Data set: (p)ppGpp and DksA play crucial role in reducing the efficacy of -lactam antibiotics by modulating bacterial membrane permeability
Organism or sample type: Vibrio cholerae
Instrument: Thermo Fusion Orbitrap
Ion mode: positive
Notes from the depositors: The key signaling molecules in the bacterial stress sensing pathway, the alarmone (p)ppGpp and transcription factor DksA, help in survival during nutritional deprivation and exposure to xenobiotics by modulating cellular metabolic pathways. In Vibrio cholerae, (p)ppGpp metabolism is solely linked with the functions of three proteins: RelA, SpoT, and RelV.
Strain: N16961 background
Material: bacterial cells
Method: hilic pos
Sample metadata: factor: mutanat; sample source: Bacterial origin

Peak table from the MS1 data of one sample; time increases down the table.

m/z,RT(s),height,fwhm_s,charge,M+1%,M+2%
225.1962,416,9.1e3,50,-,-,-
855.0482,416,8.0e3,7,-,-,-
173.0921,416,7.1e3,12,-,-,-
255.2431,416,6.6e3,35,-,-,-
863.0996,416,5.4e3,7,-,-,-
123.0918,416,5.4e3,28,-,-,-
139.1118,417,3.1e4,69,-,-,-
85.1013,417,2.1e4,96,-,-,-
137.1325,417,1.3e4,35,-,-,-
141.1638,417,1.3e4,53,-,-,-
131.0816,417,1.1e4,34,-,-,-
382.6989,417,8.2e3,23,-,-,-
158.0965,417,7.9e3,44,-,-,-
300.7535,417,6.5e3,14,-,-,-
211.1918,417,6.3e3,28,-,-,-
427.3784,417,6.3e3,34,-,-,-
336.6907,417,6.3e3,18,-,-,-
116.0166,417,6.0e3,34,-,-,-
366.7251,417,5.5e3,12,-,-,-
463.1459,419,3.9e4,62,-,-,-
322.2952,419,3.1e4,346,-,-,-
249.0635,419,1.9e4,11,-,-,-
308.7665,419,1.6e4,20,-,-,-
144.9275,419,1.4e4,20,-,-,-
280.1625,419,1.4e4,35,-,-,-
287.2217,419,1.3e4,65,-,-,-
199.1693,419,1.3e4,64,-,-,-
384.6963,419,1.1e4,16,-,-,-
71.0857,419,1.1e4,48,-,-,-
139.1482,419,1.0e4,37,-,-,-
186.8283,419,7.7e3,25,-,-,-
122.0894,419,6.5e3,25,-,-,-
269.2112,419,6.1e3,32,-,-,-
139.9148,419,6.1e3,27,-,-,-
324.7404,421,2.8e4,7,-,-,-
78.9558,421,2.4e4,21,-,-,-
326.7378,421,2.1e4,7,-,-,-
242.7948,421,2.0e4,11,-,-,-
400.6704,421,1.9e4,7,-,-,-
234.8339,421,1.7e4,27,-,-,-
290.8004,421,1.7e4,14,-,-,-
244.7920,421,1.6e4,9,-,-,-
372.7464,421,1.2e4,7,-,-,-
318.7248,421,1.1e4,5,-,-,-
250.8652,421,7.9e3,14,-,-,-
292.7980,421,7.3e3,14,-,-,-
142.0350,421,6.3e3,30,-,-,-
334.7903,421,6.1e3,9,-,-,-
250.8078,423,6.7e4,12,-,-,-
306.7743,423,5.5e4,12,-,-,-
450.7206,423,3.6e4,9,-,-,-
308.7720,423,3.1e4,9,-,-,-
252.8055,423,2.9e4,9,-,-,-
390.7178,423,2.8e4,9,-,-,-
650.6336,423,1.9e4,11,-,-,-
552.6744,423,1.9e4,9,-,-,-
424.6968,423,1.6e4,5,-,-,-
196.9524,423,1.3e4,7,-,-,-
426.6943,423,1.2e4,11,-,-,-
276.8316,425,7.9e4,11,-,-,-
231.0993,425,6.1e4,14,-,-,-
316.7857,425,6.1e4,11,-,-,-
476.7442,425,5.9e4,11,-,-,-
414.7439,425,4.5e4,11,-,-,-
388.7200,425,4.3e4,9,-,-,-
638.7008,425,4.0e4,7,-,-,-
612.6769,425,3.7e4,11,-,-,-
350.7641,425,3.6e4,12,-,-,-
453.1674,425,3.6e4,16,-,-,-
370.7539,425,3.1e4,11,-,-,-
550.6766,425,3.0e4,11,-,-,-
576.7006,425,3.0e4,11,-,-,-
676.6569,425,2.9e4,11,-,-,-
636.7223,425,2.7e4,9,-,-,-
378.7860,425,2.7e4,11,-,-,-
352.7620,425,2.5e4,14,-,-,-
338.8319,425,2.5e4,11,-,-,-
452.7182,425,2.5e4,9,-,-,-
278.8297,425,2.4e4,11,-,-,-
478.7422,425,2.4e4,9,-,-,-
512.7208,425,2.3e4,11,-,-,-
168.8622,425,2.2e4,12,-,-,-
294.9294,425,2.0e4,12,-,-,-
448.7413,425,1.9e4,11,-,-,-
650.6508,425,1.5e4,11,-,-,-
357.2403,425,1.5e4,11,-,-,-
474.7650,426,7.4e4,9,-,-,-
271.1307,426,6.6e4,12,-,-,-
672.6981,426,5.3e4,9,-,-,-
114.8939,426,4.5e4,14,-,-,-
534.7863,426,4.2e4,9,-,-,-
234.8400,426,4.1e4,11,-,-,-
510.7417,426,3.3e4,9,-,-,-
476.7626,426,3.3e4,9,-,-,-
674.6773,426,2.8e4,9,-,-,-
574.7212,426,2.4e4,9,-,-,-
404.7513,426,1.9e4,11,-,-,-
710.6543,426,1.8e4,7,-,-,-
810.6096,426,1.8e4,7,-,-,-
317.1151,426,1.7e4,11,-,-,-
